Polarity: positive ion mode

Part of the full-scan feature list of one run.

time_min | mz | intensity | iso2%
17.22 | 572.481 | 3.8e1 | -
17.22 | 740.648 | 3.0e1 | -
17.22 | 215.123 | 3.0e1 | -
17.22 | 729.645 | 1.8e1 | -
17.23 | 666.627 | 7.1e1 | -
17.23 | 690.638 | 6.1e1 | -
17.23 | 129.991 | 5.3e1 | -
17.23 | 547.461 | 3.9e1 | -
17.23 | 556.536 | 3.1e1 | -
17.23 | 612.605 | 2.6e1 | -
17.23 | 699.601 | 2.4e1 | -
17.23 | 702.801 | 1.4e1 | -
17.23 | 690.620 | 5.9e1 | -
17.23 | 144.985 | 5.9e1 | -
17.23 | 588.508 | 5.2e1 | -
17.23 | 102.136 | 2.7e1 | -
17.23 | 304.961 | 2.3e1 | -
17.24 | 704.627 | 6.4e1 | -
17.24 | 399.299 | 4.8e1 | -
17.24 | 673.594 | 3.4e1 | -
17.24 | 362.917 | 3.0e1 | -
17.24 | 954.545 | 3.0e1 | -
17.24 | 541.523 | 2.6e1 | -
17.25 | 591.520 | 7.0e1 | -
17.25 | 644.564 | 6.9e1 | -
17.25 | 562.489 | 6.5e1 | -
17.25 | 642.534 | 5.3e1 | -
17.25 | 526.494 | 5.1e1 | -
17.25 | 682.593 | 4.8e1 | -
17.25 | 487.334 | 4.1e1 | -
17.25 | 712.613 | 3.4e1 | -
17.25 | 521.441 | 3.0e1 | -
17.25 | 657.555 | 2.8e1 | -
17.25 | 733.671 | 1.9e1 | -
17.26 | 550.492 | 6.7e1 | -
17.26 | 644.547 | 6.4e1 | -
17.26 | 663.611 | 5.0e1 | -
17.26 | 471.307 | 2.0e1 | -
17.27 | 638.608 | 7.5e1 | -
17.27 | 676.625 | 6.6e1 | -
